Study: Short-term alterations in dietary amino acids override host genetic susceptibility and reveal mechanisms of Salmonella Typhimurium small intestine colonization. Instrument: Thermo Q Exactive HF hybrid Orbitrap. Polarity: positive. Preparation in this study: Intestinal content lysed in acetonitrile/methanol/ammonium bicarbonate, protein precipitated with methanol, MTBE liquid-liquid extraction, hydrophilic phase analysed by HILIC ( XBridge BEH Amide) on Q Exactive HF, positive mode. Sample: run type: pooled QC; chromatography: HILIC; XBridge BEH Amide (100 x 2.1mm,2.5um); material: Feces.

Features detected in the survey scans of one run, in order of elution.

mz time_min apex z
119.086 1.29 4.3e5 -
438.234 1.29 4.2e5 -
502.374 1.29 4.1e5 -
191.180 1.29 4.0e5 -
360.238 1.29 4.0e5 -
404.264 1.29 4.0e5 -
135.117 1.29 4.0e5 -
538.286 1.29 4.0e5 -
107.086 1.29 3.9e5 -
191.143 1.29 3.9e5 -
277.180 1.29 3.9e5 -
386.253 1.29 3.9e5 -
339.253 1.29 3.8e5 -
223.169 1.29 3.8e5 -
213.149 1.29 3.8e5 -
157.086 1.29 3.8e5 -
520.275 1.29 3.8e5 -
556.296 1.29 3.8e5 -
352.321 1.29 3.7e5 -
582.312 1.29 3.7e5 -
93.070 1.29 3.7e5 -
179.143 1.29 3.6e5 -
504.280 1.29 3.6e5 -
580.332 1.29 3.5e5 -
478.301 1.29 3.5e5 -
458.347 1.29 3.4e5 -
171.138 1.29 3.4e5 -
153.127 1.29 3.4e5 -
524.271 1.29 3.4e5 -
494.260 1.29 3.4e5 -
446.238 1.29 3.3e5 -
173.133 1.29 3.3e5 -
131.070 1.29 3.2e5 -
301.165 1.29 3.2e5 -
151.112 1.29 3.2e5 -
105.070 1.29 3.2e5 -
299.149 1.29 3.1e5 -
388.233 1.29 3.1e5 -
336.326 1.29 3.1e5 -
232.154 1.29 3.0e5 -
430.364 1.29 3.0e5 -
462.233 1.29 3.0e5 -
225.185 1.29 3.0e5 -
596.328 1.29 3.0e5 -
704.192 1.29 3.0e5 -
578.317 1.29 2.9e5 -
237.185 1.29 2.9e5 -
269.175 1.29 2.8e5 -
253.216 1.29 2.8e5 -
392.228 1.31 2.7e6 1
380.228 1.31 2.3e6 1
387.180 1.31 2.0e6 1
466.265 1.31 1.6e6 1
454.265 1.31 1.4e6 1
306.191 1.31 1.3e6 -
95.086 1.31 1.3e6 -
198.185 1.31 1.1e6 -
295.227 1.31 1.1e6 1
348.202 1.31 1.0e6 -
364.233 1.31 9.8e5 -
360.311 1.31 9.1e5 -
376.233 1.31 9.0e5 -
261.221 1.31 8.3e5 -
121.101 1.31 6.7e5 -
171.102 1.31 6.6e5 -
599.286 1.31 6.2e5 -
155.107 1.31 6.0e5 -
167.107 1.31 5.9e5 -
141.091 1.31 5.8e5 -
277.216 1.31 5.3e5 -
438.379 1.31 5.3e5 -
528.301 1.31 5.2e5 -
181.122 1.31 5.0e5 -
524.306 1.31 4.7e5 -
546.400 1.31 4.7e5 -
332.170 1.31 4.7e5 -
125.096 1.31 4.7e5 -
239.164 1.31 4.4e5 -
356.279 1.31 4.3e5 -
313.237 1.31 4.2e5 -
482.405 1.31 4.1e5 -
211.169 1.31 4.1e5 -
185.117 1.31 3.9e5 -
139.112 1.31 3.8e5 -
290.196 1.31 3.8e5 -
118.065 1.31 3.7e5 -
570.457 1.31 3.6e5 -
590.426 1.31 3.6e5 -
431.384 1.31 3.5e5 -
237.148 1.31 3.4e5 -
434.275 1.31 3.4e5 -
295.190 1.31 3.3e5 -
311.221 1.31 3.2e5 -
193.159 1.31 3.2e5 -
424.363 1.31 3.2e5 -
496.275 1.31 3.1e5 -
512.306 1.31 3.0e5 -
209.117 1.31 3.0e5 -
81.070 1.31 2.9e5 -
468.389 1.31 2.9e5 -
330.191 1.31 2.9e5 -
620.364 1.31 2.9e5 -
169.122 1.31 2.8e5 -
460.291 1.31 2.8e5 -
488.275 1.33 2.3e6 1
109.101 1.33 1.5e6 -
274.165 1.33 1.1e6 -
450.270 1.33 1.1e6 1
607.349 1.33 1.0e6 -
211.133 1.33 8.1e5 -
609.365 1.33 7.4e5 -
438.270 1.33 5.9e5 -
332.207 1.33 5.6e5 -
214.180 1.33 5.5e5 -
320.170 1.33 5.2e5 -
394.207 1.33 5.2e5 -
272.149 1.33 5.1e5 -
109.065 1.33 5.0e5 -
346.186 1.33 4.8e5 -
293.196 1.33 4.8e5 -
213.112 1.33 4.6e5 -
246.170 1.33 4.5e5 -
197.154 1.33 4.2e5 -
272.222 1.33 4.1e5 -
310.222 1.33 3.9e5 -
408.258 1.33 3.8e5 -
424.218 1.33 3.7e5 -
99.081 1.33 3.7e5 -
225.149 1.33 3.5e5 -
127.075 1.33 3.5e5 -
267.159 1.33 3.3e5 -
193.122 1.33 3.3e5 -
276.144 1.33 3.3e5 -
229.144 1.33 3.2e5 -
239.128 1.33 3.1e5 -
480.244 1.33 2.9e5 -
260.149 1.35 1.0e6 -
320.207 1.35 6.8e5 -
535.270 1.35 6.7e5 1
350.181 1.35 4.7e5 -
349.274 1.35 4.3e5 -
394.244 1.35 4.0e5 -
197.117 1.35 3.7e5 -
225.112 1.35 3.2e5 -
453.369 1.35 3.2e5 -
200.165 1.35 3.1e5 -
341.196 1.35 3.1e5 -
127.112 1.35 3.0e5 -
269.138 1.35 3.0e5 -
326.378 1.38 2.2e6 -
169.086 1.38 1.7e6 1
563.265 1.38 1.3e6 1
171.149 1.38 1.2e6 -
115.075 1.38 1.0e6 -
585.270 1.38 7.8e5 1
352.197 1.38 7.6e5 1
255.123 1.38 7.2e5 -
266.173 1.38 6.2e5 -
163.133 1.38 5.6e5 -
391.284 1.38 5.4e5 -
366.212 1.38 4.4e5 -
215.128 1.38 4.3e5 -
125.060 1.38 4.2e5 -
384.296 1.38 4.2e5 -
204.123 1.38 4.1e5 -
294.191 1.38 3.4e5 -
426.234 1.38 3.0e5 -
304.300 1.40 2.4e6 1
278.160 1.40 2.3e6 -
336.202 1.40 2.1e6 1
332.331 1.40 1.6e6 -
151.097 1.40 1.4e6 -
180.102 1.40 8.9e5 -
262.165 1.40 7.5e5 -
410.238 1.40 7.0e5 1
252.217 1.40 6.9e5 -
324.202 1.40 6.7e5 -
340.357 1.40 6.4e5 -
133.086 1.40 6.1e5 -
89.060 1.40 5.9e5 -
292.175 1.40 5.9e5 -
216.196 1.40 5.8e5 -
245.138 1.40 5.1e5 -
617.331 1.40 4.9e5 -
145.122 1.40 4.6e5 -
289.248 1.40 3.8e5 -
243.123 1.40 3.8e5 -
201.112 1.40 3.7e5 -
355.246 1.40 3.1e5 -
331.248 1.40 3.1e5 -
333.263 1.42 2.2e6 -
183.102 1.42 1.7e6 -
309.227 1.42 1.6e6 -
212.165 1.42 1.3e6 -
230.175 1.42 1.2e6 -
342.373 1.42 1.0e6 -
338.342 1.42 9.4e5 1
227.128 1.42 7.2e5 -
326.254 1.42 7.0e5 -
218.139 1.42 5.0e5 -
235.169 1.42 4.9e5 -
172.133 1.42 4.0e5 -
347.243 1.42 3.7e5 -
199.169 1.42 3.5e5 -
702.213 1.45 2.5e6 1
198.149 1.45 1.4e6 -
411.191 1.45 7.5e5 -
216.160 1.45 7.5e5 -
273.167 1.45 4.9e5 -
655.276 1.45 4.5e5 -
227.164 1.45 3.9e5 -
357.004 1.45 3.0e5 -
318.279 1.47 2.2e6 -
362.305 1.47 1.1e6 -
301.212 1.47 7.1e5 -
303.170 1.47 5.6e5 -
946.528 1.47 4.3e5 -
111.117 1.49 2.1e6 -
392.210 1.49 8.6e5 -
695.307 1.49 5.5e5 -
359.188 1.49 3.6e5 -
466.353 1.49 3.4e5 -
217.180 1.49 3.4e5 -
328.321 1.49 3.1e5 -
320.295 1.52 1.8e6 -
237.170 1.52 1.6e6 -
309.206 1.52 6.3e5 -
544.294 1.52 4.0e5 -
334.274 1.54 2.0e6 1
562.341 1.54 1.8e6 -
436.378 1.54 1.5e6 -
482.348 1.54 1.4e6 1
459.129 1.54 1.4e6 -
170.118 1.54 1.2e6 -
468.263 1.54 1.0e6 -
530.315 1.54 9.5e5 -
640.407 1.54 8.7e5 -
165.091 1.54 8.4e5 -
640.440 1.54 8.4e5 -
362.254 1.54 7.9e5 -
385.346 1.54 7.1e5 -
386.326 1.54 7.0e5 -
377.209 1.54 6.8e5 -
412.306 1.54 6.7e5 -
468.368 1.54 6.3e5 -
184.073 1.54 6.0e5 -
375.193 1.54 5.8e5 -
291.195 1.54 5.0e5 -
489.139 1.54 4.9e5 -
327.216 1.54 4.9e5 -
599.286 1.54 4.7e5 -
429.373 1.54 4.6e5 -
415.321 1.54 4.1e5 -
151.075 1.54 3.4e5 -
593.334 1.56 2.5e6 1
534.345 1.56 2.4e6 1
568.340 1.56 2.2e6 1
456.332 1.56 2.1e6 1
482.325 1.56 2.1e6 -
144.982 1.56 2.1e6 -
484.363 1.56 1.7e6 1
591.318 1.56 1.7e6 -
498.379 1.56 1.6e6 1
536.326 1.56 1.6e6 1
86.825 1.56 1.5e6 -
494.324 1.56 1.5e6 -
114.091 1.56 1.5e6 -
612.411 1.56 1.4e6 -
529.295 1.56 1.2e6 1
478.293 1.56 1.2e6 -
510.356 1.56 1.1e6 -
546.310 1.56 1.1e6 -
430.317 1.56 1.0e6 1
306.242 1.56 9.4e5 -
171.138 1.56 8.9e5 -
401.342 1.56 8.9e5 -
342.300 1.56 8.8e5 -
485.288 1.56 8.5e5 -
542.324 1.56 8.2e5 -
642.421 1.56 8.0e5 -
428.211 1.56 7.6e5 -
700.338 1.56 7.5e5 -
189.149 1.56 7.5e5 -
546.354 1.56 7.5e5 -
346.292 1.56 7.1e5 -
648.374 1.56 6.9e5 -
470.384 1.56 6.7e5 -
223.154 1.56 6.6e5 -
480.310 1.56 6.6e5 -
626.427 1.56 6.2e5 -
494.347 1.56 6.1e5 -
344.280 1.56 6.0e5 -
548.371 1.56 5.8e5 -
364.321 1.56 5.6e5 -
87.074 1.56 5.5e5 -
480.332 1.56 5.5e5 -
378.300 1.56 5.0e5 -
285.206 1.56 5.0e5 -
116.071 1.56 4.9e5 -
383.331 1.56 4.9e5 -
410.290 1.56 4.8e5 -
650.439 1.56 4.6e5 -
462.268 1.56 4.5e5 -
591.389 1.56 4.3e5 -
628.405 1.56 4.1e5 -
411.288 1.56 4.0e5 -
439.319 1.56 3.9e5 -
417.337 1.56 3.7e5 -
105.070 1.56 3.3e5 -
159.117 1.56 3.1e5 -
124.083 1.56 3.0e5 -
145.101 1.56 3.0e5 -
540.336 1.56 2.8e5 -
516.299 1.57 1.6e6 -
573.357 1.57 1.2e6 1
91.054 1.57 6.0e5 -
454.352 1.57 6.0e5 -
578.336 1.57 5.4e5 -
478.262 1.57 5.3e5 -
476.307 1.57 5.2e5 -
303.330 1.57 4.9e5 -
383.295 1.57 3.4e5 -
156.102 1.57 3.0e5 -
300.290 1.57 2.9e5 -
997.585 1.59 1.8e6 1
556.331 1.59 1.1e6 1
499.320 1.59 6.8e5 -
397.179 1.59 6.3e5 -
650.390 1.59 4.8e5 -
613.164 1.59 3.3e5 -
129.333 1.59 3.1e5 -
125.073 1.59 3.0e5 -
1013.581 1.60 1.2e6 1
995.569 1.60 1.2e6 -
575.372 1.60 5.0e5 -
126.022 1.60 4.5e5 -
129.330 1.60 3.7e5 -
432.280 1.60 3.4e5 -
612.164 1.60 3.2e5 -
479.265 1.60 2.9e5 -
526.315 1.62 4.5e5 -
1030.606 1.62 4.1e5 -
331.205 1.62 3.9e5 -
545.363 1.62 3.5e5 -
503.316 1.65 1.7e6 1
522.286 1.65 8.1e5 1
245.150 1.65 7.6e5 -
559.342 1.65 4.4e5 -
126.128 1.65 3.2e5 -
746.404 1.65 2.9e5 -
273.181 1.67 8.6e5 1
272.160 1.67 7.0e5 -
536.265 1.67 4.6e5 -
250.105 1.67 3.4e5 -
97.040 1.72 5.0e5 -
363.216 1.74 6.2e5 -
599.356 1.76 4.7e5 -
162.076 1.76 3.7e5 -
325.151 1.76 3.5e5 -
622.433 1.76 3.4e5 1
146.980 1.76 2.8e5 -
776.232 1.79 1.3e6 1
92.037 1.79 7.5e5 -
626.426 1.79 4.6e5 1
348.942 1.79 4.1e5 -
346.292 1.79 3.8e5 -
640.406 1.79 3.5e5 -
650.439 1.79 3.1e5 1
603.387 1.79 2.9e5 -
415.357 1.79 2.9e5 -
97.040 1.81 1.4e6 -
86.823 1.81 1.4e6 -
534.346 1.81 6.6e5 1
86.825 1.81 6.5e5 -
484.364 1.81 6.3e5 1
436.378 1.81 5.2e5 -
401.341 1.81 4.1e5 1
234.149 1.84 1.7e6 1
456.332 1.84 1.7e6 1
612.411 1.84 1.5e6 1
396.172 1.84 5.9e5 -
466.316 1.84 5.2e5 -
382.259 1.84 4.2e5 -
656.437 1.84 3.3e5 -
492.202 1.86 2.4e6 -
269.090 1.86 1.7e6 1
291.145 1.86 1.3e6 1
292.166 1.86 1.1e6 1
430.316 1.86 1.1e6 1
548.325 1.86 9.7e5 1
711.422 1.86 9.1e5 1
155.154 1.86 7.4e5 -
642.421 1.86 7.0e5 1
297.145 1.86 6.1e5 -
208.061 1.86 5.4e5 -
643.280 1.86 5.1e5 -
228.091 1.86 4.2e5 -
514.185 1.86 4.1e5 -
245.092 1.86 3.2e5 -
746.405 1.86 2.9e5 -
